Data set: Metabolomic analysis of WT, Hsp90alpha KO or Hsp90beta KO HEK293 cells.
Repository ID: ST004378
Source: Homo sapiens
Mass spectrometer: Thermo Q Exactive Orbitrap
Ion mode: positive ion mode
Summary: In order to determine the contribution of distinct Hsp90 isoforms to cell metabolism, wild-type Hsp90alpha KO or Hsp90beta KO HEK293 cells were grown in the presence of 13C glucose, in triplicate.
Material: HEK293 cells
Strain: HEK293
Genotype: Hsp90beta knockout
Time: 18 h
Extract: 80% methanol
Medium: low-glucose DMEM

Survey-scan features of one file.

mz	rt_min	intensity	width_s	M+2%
163.121	10.97	2.3e5	9	-
804.138	10.97	2.1e5	13	-
535.149	10.97	1.9e5	4	-
84.211	10.97	1.5e5	15	-
241.498	10.97	1.1e5	12	-
104.106	10.97	8.4e4	12	-
71.072	10.99	9.6e4	12	-
146.343	10.99	9.6e4	12	-
144.937	10.99	8.6e4	6	-
104.106	11.01	2.4e5	7	-
703.747	11.01	2.4e5	8	-
73.377	11.01	1.2e5	13	-
183.732	11.01	1.0e5	24	-
441.367	11.01	1.0e5	11	-
163.117	11.03	2.5e5	8	-
84.212	11.03	2.3e5	7	-
522.174	11.03	2.1e5	12	-
765.755	11.03	1.9e5	5	-
804.091	11.03	1.5e5	7	-
441.388	11.03	1.1e5	13	-
676.726	11.03	1.0e5	16	-
83.917	11.03	6.7e4	5	-
228.673	11.05	1.7e5	5	-
437.397	11.05	1.0e5	7	-
151.354	11.07	1.9e5	6	-
828.264	11.07	1.0e5	9	-
310.157	11.07	8.5e4	8	-
117.540	11.07	8.0e4	7	-
827.764	11.09	2.4e5	6	-
184.417	11.09	7.6e4	8	-
245.059	11.09	6.1e4	6	-
79.779	11.09	5.7e4	5	-
981.305	11.11	2.8e5	9	-
799.241	11.11	2.3e5	13	-
889.771	11.11	2.1e5	8	-
90.091	11.11	1.8e5	20	-
919.298	11.11	1.8e5	9	-
122.257	11.11	1.8e5	9	-
83.918	11.11	1.6e5	8	-
77.021	11.11	1.6e5	15	-
683.469	11.11	1.4e5	8	-
86.096	11.13	2.6e5	20	-
76.021	11.13	2.0e5	7	-
220.082	11.13	1.6e5	11	-
493.151	11.15	2.5e5	12	-
311.099	11.17	2.0e5	13	-
327.008	11.17	1.3e5	24	-
162.022	11.19	1.7e5	7	-
76.021	11.19	1.7e5	7	-
922.256	11.19	1.6e5	7	-
399.144	11.19	1.6e5	14	-
167.048	11.19	1.2e5	20	-
463.125	11.21	2.7e5	13	-
235.022	11.21	2.5e5	8	-
820.218	11.21	1.3e5	12	-
369.118	11.21	1.2e5	8	-
800.241	11.21	1.2e5	9	-
176.103	11.21	9.8e4	13	-
514.142	11.23	2.9e5	20	-
405.197	11.23	1.5e5	6	-
310.462	11.23	7.4e4	9	-
282.118	11.23	6.0e4	22	-
98.984	11.25	2.8e5	11	-
152.071	11.25	2.3e5	14	-
104.061	11.25	2.3e5	5	-
189.087	11.25	2.1e5	14	-
121.668	11.25	1.8e5	5	-
252.107	11.25	1.7e5	8	-
148.048	11.27	2.7e5	13	-
111.055	11.27	1.3e5	12	-
186.052	11.27	1.3e5	11	-
134.063	11.27	1.0e5	6	-
556.742	11.27	8.4e4	8	-
386.619	11.27	4.1e4	8	-
150.073	11.29	1.5e5	14	-
124.076	11.29	6.5e4	16	-
279.128	11.29	6.4e4	13	-
93.065	11.29	5.9e4	18	-
172.060	11.31	2.5e5	13	-
153.077	11.31	2.0e5	9	-
429.056	11.31	1.2e5	11	-
86.353	11.31	1.2e5	8	-
784.243	11.31	1.2e5	9	-
194.117	11.31	1.1e5	54	-
235.223	11.31	1.1e5	6	-
638.159	11.31	6.5e4	24	-
75.031	11.31	6.1e4	8	-
138.066	11.31	4.7e4	9	-
184.123	11.31	4.0e4	12	-
103.058	11.33	2.8e5	13	-
101.751	11.33	1.1e5	6	-
91.324	11.33	6.3e4	5	-
869.911	11.33	5.8e4	6	-
316.133	11.33	5.4e4	11	-
85.028	11.33	5.3e4	17	-
114.071	11.33	4.1e4	8	-
104.062	11.34	2.9e5	8	-
331.126	11.34	2.2e5	15	-
89.071	11.34	1.7e5	382	-
595.158	11.34	1.7e5	8	-
293.091	11.34	1.4e5	8	-
184.210	11.34	1.2e5	7	-
297.120	11.34	5.7e4	19	-
291.064	11.34	3.8e4	13	-
471.140	11.36	2.3e5	13	-
130.054	11.36	2.1e5	19	-
317.083	11.36	1.7e5	15	-
131.047	11.36	1.6e5	13	-
170.042	11.36	1.3e5	24	-
213.098	11.36	1.2e5	30	-
134.063	11.36	9.2e4	7	-
73.707	11.36	5.7e4	13	-
98.060	11.36	4.0e4	11	-
148.073	11.38	2.8e5	11	-
493.123	11.38	1.8e5	9	-
623.159	11.38	1.3e5	9	-
276.084	11.38	1.3e5	11	-
230.140	11.38	1.2e5	119	-
347.167	11.38	1.1e5	11	-
296.090	11.38	8.5e4	12	-
493.091	11.38	8.1e4	20	-
114.055	11.38	4.9e4	11	-
346.047	11.40	1.9e5	31	-
207.058	11.40	1.8e5	19	-
86.096	11.40	1.7e5	366	-
116.107	11.40	9.4e4	375	-
365.112	11.40	8.5e4	12	-
138.091	11.40	8.3e4	13	-
177.033	11.40	7.5e4	11	-
477.113	11.40	7.4e4	11	-
521.124	11.40	7.3e4	9	-
113.071	11.40	7.1e4	4	-
154.061	11.40	2.7e4	5	-
316.076	11.42	2.4e5	12	-
148.079	11.42	1.9e5	8	-
72.081	11.42	8.2e4	379	-
126.074	11.42	7.4e4	12	-
480.113	11.42	7.3e4	13	-
296.117	11.42	6.3e4	11	-
349.073	11.42	5.8e4	5	-
192.024	11.44	1.3e5	13	-
310.056	11.44	9.9e4	13	-
154.097	11.44	7.4e4	384	-
201.087	11.44	6.9e4	13	-
77.615	11.44	2.4e4	10	-
489.114	11.46	1.6e5	14	-
202.180	11.46	1.5e5	376	-
222.029	11.46	1.5e5	25	-
232.140	11.46	1.4e5	19	-
274.068	11.46	1.2e5	9	-
333.060	11.46	1.1e5	14	-
666.130	11.46	1.1e5	12	-
115.095	11.46	7.3e4	375	-
97.040	11.46	7.2e4	17	-
184.091	11.46	7.0e4	18	-
158.081	11.46	6.8e4	34	-
178.024	11.46	6.0e4	8	-
126.066	11.46	5.6e4	6	-
76.021	11.46	3.8e4	13	-
375.090	11.46	3.0e4	11	-
293.084	11.48	7.7e4	11	-
511.096	11.48	6.0e4	6	-
186.034	11.48	5.4e4	21	-
259.190	11.48	4.8e4	8	-
237.196	11.48	2.8e4	13	-
137.055	11.50	2.1e5	5	-
535.121	11.50	9.2e4	19	-
664.116	11.50	7.5e4	29	-
412.041	11.50	6.1e4	15	-
244.112	11.50	6.1e4	24	-
345.083	11.50	5.7e4	10	-
227.061	11.50	5.6e4	12	-
373.322	11.50	5.0e4	6	-
117.074	11.50	4.6e4	6	-
263.054	11.50	3.1e4	15	-
332.068	11.52	1.6e5	25	-
304.032	11.52	6.9e4	12	-
420.259	11.52	4.5e4	14	-
178.008	11.54	1.1e5	14	-
277.103	11.54	8.0e4	12	-
424.156	11.54	5.4e4	8	-
281.098	11.54	5.4e4	7	-
140.107	11.54	4.8e4	17	-
238.092	11.54	4.6e4	15	-
264.047	11.54	4.6e4	7	-
773.138	11.54	3.9e4	11	-
466.097	11.54	3.4e4	10	-
129.066	11.56	9.8e4	37	-
110.071	11.56	8.9e4	32	-
487.179	11.56	7.3e4	10	-
451.166	11.56	7.3e4	11	-
452.187	11.56	7.3e4	12	-
790.103	11.56	7.3e4	21	-
339.092	11.56	7.3e4	7	-
133.105	11.56	6.8e4	14	-
303.067	11.56	6.4e4	10	-
159.157	11.56	4.4e4	18	-
184.019	11.56	4.2e4	7	-
361.074	11.56	4.1e4	10	-
310.469	11.56	2.5e4	18	-
479.075	11.56	2.4e4	12	-
137.055	11.58	2.4e5	8	-
157.061	11.58	2.0e5	13	-
74.024	11.58	1.3e5	12	-
204.134	11.58	1.1e5	17	-
190.107	11.58	1.1e5	49	-
143.081	11.58	5.6e4	362	-
305.029	11.58	5.3e4	10	-
242.063	11.58	5.0e4	8	-
169.133	11.58	4.8e4	11	-
304.114	11.60	2.8e5	12	-
116.034	11.60	2.2e5	13	-
352.054	11.60	1.5e5	26	-
98.984	11.60	8.5e4	12	-
519.178	11.60	8.4e4	19	-
319.044	11.60	7.7e4	13	-
226.101	11.60	7.4e4	16	-
135.042	11.60	6.9e4	7	-
124.039	11.60	6.8e4	36	-
184.095	11.60	4.6e4	12	-
76.021	11.60	4.4e4	10	-
427.132	11.60	4.3e4	10	-
142.050	11.60	4.3e4	11	-
287.125	11.60	3.9e4	12	-
169.097	11.60	2.3e4	10	-
326.095	11.62	1.9e5	13	-
175.071	11.62	1.6e5	13	-
306.075	11.62	1.5e5	29	-
132.065	11.62	1.1e5	62	-
323.101	11.62	9.8e4	28	-
318.048	11.62	9.4e4	11	-
110.060	11.62	7.2e4	17	-
206.048	11.62	7.1e4	11	-
299.085	11.62	7.0e4	11	-
173.092	11.62	6.4e4	18	-
165.113	11.62	5.5e4	36	-
173.128	11.62	4.4e4	10	-
380.130	11.64	2.4e5	10	-
328.125	11.64	9.3e4	16	-
333.086	11.64	8.0e4	20	-
336.077	11.64	6.7e4	12	-
366.114	11.64	5.1e4	6	-
382.136	11.64	4.5e4	5	-
562.142	11.64	4.2e4	8	-
309.129	11.64	4.1e4	27	-
70.065	11.64	4.0e4	20	-
416.142	11.64	3.9e4	8	-
172.169	11.64	3.8e4	47	-
105.042	11.66	2.9e5	27	-
244.079	11.66	1.8e5	11	-
263.146	11.66	1.5e5	31	-
438.124	11.66	9.1e4	14	-
177.062	11.66	7.4e4	10	-
290.084	11.66	6.7e4	13	-
271.090	11.66	6.1e4	11	-
207.088	11.66	5.6e4	28	-
383.115	11.66	5.4e4	11	-
340.081	11.66	5.1e4	11	-
151.086	11.66	4.9e4	30	-
115.050	11.66	4.7e4	8	-
94.052	11.66	4.7e4	31	-
210.107	11.66	4.6e4	12	-
540.160	11.66	4.0e4	10	-
126.091	11.66	3.7e4	32	-
109.076	11.66	3.7e4	7	-
203.052	11.68	2.2e5	12	-
395.118	11.68	2.0e5	11	-
268.102	11.68	1.3e5	18	-
410.140	11.68	1.2e5	10	-
337.123	11.68	1.2e5	10	-
322.070	11.68	6.6e4	16	-
271.032	11.68	6.5e4	10	-
241.079	11.68	6.0e4	10	-
449.116	11.68	6.0e4	11	-
275.052	11.68	5.9e4	7	-
234.035	11.68	5.9e4	10	-
507.111	11.68	5.5e4	8	-
485.129	11.68	4.6e4	10	-
331.002	11.68	3.0e4	16	-
171.113	11.70	2.6e5	74	-
199.044	11.70	1.1e5	12	-
319.161	11.70	1.1e5	13	-
350.093	11.70	8.5e4	12	-
171.095	11.70	6.2e4	360	-
320.065	11.70	6.0e4	17	-
475.160	11.70	5.4e4	12	-
166.051	11.70	4.9e4	25	-
124.059	11.70	4.6e4	42	-
301.043	11.70	4.3e4	10	-
250.051	11.70	4.0e4	13	-
204.086	11.72	2.7e5	13	-
228.027	11.72	1.2e5	10	-
324.045	11.72	1.0e5	13	-
468.135	11.72	8.1e4	10	-
308.066	11.72	6.1e4	18	-
366.070	11.72	5.7e4	12	-
289.161	11.72	4.6e4	10	-
249.054	11.72	4.6e4	10	-
219.134	11.72	4.5e4	11	-
198.097	11.72	3.4e4	12	-
164.055	11.74	2.9e5	16	-
234.076	11.74	2.7e5	14	-
498.146	11.74	1.3e5	12	-
613.158	11.74	9.5e4	35	-
464.235	11.74	5.8e4	14	-
146.165	11.74	3.9e4	31	-
182.081	11.74	3.6e4	30	-
105.074	11.74	3.3e4	46	-
582.272	11.74	2.7e4	10	-
199.039	11.74	2.6e4	27	-
536.165	11.74	2.6e4	13	-
401.116	11.74	2.4e4	5	-
77.317	11.74	2.3e4	6	-
103.086	11.76	1.4e5	67	-
492.125	11.76	8.3e4	13	-
175.119	11.76	6.4e4	28	-
99.055	11.76	5.4e4	47	-
444.117	11.76	5.2e4	9	-
182.032	11.76	4.4e4	34	-
169.058	11.76	4.3e4	7	-
200.023	11.76	4.2e4	50	-
170.092	11.76	3.9e4	34	-
250.024	11.76	3.8e4	10	-
422.135	11.76	3.5e4	10	-
333.176	11.76	3.1e4	10	-
199.108	11.76	3.1e4	12	-
102.131	11.76	3.1e4	23	-
186.112	11.76	2.8e4	21	-
170.081	11.76	2.8e4	11	-
100.039	11.76	2.7e4	18	-
117.066	11.76	2.7e4	25	-
108.068	11.76	2.7e4	21	-
113.107	11.76	2.6e4	8	-
247.140	11.76	2.6e4	8	-
157.074	11.76	2.5e4	11	-
263.061	11.78	8.3e4	19	-
332.095	11.78	7.7e4	11	-
213.142	11.78	5.0e4	365	-
157.097	11.78	3.3e4	17	-
354.285	11.78	2.4e4	11	-
261.051	11.80	2.6e5	12	-
338.115	11.80	1.4e5	11	-
315.129	11.80	8.7e4	16	-
546.153	11.80	3.1e4	7	-
94.065	11.80	2.6e4	13	-
298.122	11.82	2.3e5	17	-
277.139	11.82	1.8e5	12	-
292.102	11.82	1.4e5	17	-
302.063	11.82	7.4e4	15	-
140.002	11.82	6.7e4	56	-
298.100	11.82	6.2e4	9	-
284.085	11.82	6.2e4	10	-
152.037	11.82	5.6e4	15	-
284.053	11.82	3.4e4	12	-
172.097	11.82	3.3e4	25	-
142.050	11.82	3.2e4	22	-
144.102	11.82	3.2e4	30	-
445.205	11.82	3.1e4	9	-
204.123	11.82	3.0e4	26	-
152.047	11.82	2.9e4	19	-
325.092	11.82	2.8e4	10	-
184.045	11.82	2.8e4	11	-
319.124	11.82	2.7e4	10	-
150.091	11.82	2.6e4	11	-
262.139	11.84	2.8e5	13	-
142.026	11.84	2.1e5	15	-
406.140	11.84	2.0e5	10	-
428.122	11.84	1.7e5	10	-
88.021	11.84	6.9e4	5	-
524.131	11.84	6.1e4	9	-
191.164	11.84	3.0e4	10	-
183.061	11.84	2.9e4	22	-
485.154	11.84	2.9e4	6	-
478.170	11.84	2.5e4	11	-
261.030	11.86	2.2e5	11	-
267.038	11.86	1.8e5	9	-
260.053	11.86	1.5e5	12	-
530.158	11.86	8.5e4	11	-
434.161	11.86	8.3e4	11	-
461.136	11.86	7.9e4	9	-
248.067	11.86	7.2e4	10	-
364.093	11.86	5.2e4	6	-
483.088	11.86	5.0e4	7	-
282.034	11.86	4.4e4	10	-
127.050	11.86	4.1e4	40	-
301.170	11.86	4.1e4	23	-
625.096	11.86	4.0e4	5	-
489.106	11.86	3.5e4	6	-
403.030	11.86	3.2e4	10	-
467.110	11.86	3.1e4	7	-
246.054	11.86	2.4e4	9	-
124.024	11.86	2.4e4	15	-
390.198	11.88	1.0e5	11	-
467.125	11.88	8.4e4	9	-
501.061	11.88	5.2e4	5	-
302.048	11.88	5.1e4	7	-
322.016	11.88	5.0e4	11	-
156.113	11.88	4.9e4	41	-
278.994	11.88	3.9e4	16	-
179.064	11.88	2.9e4	36	-
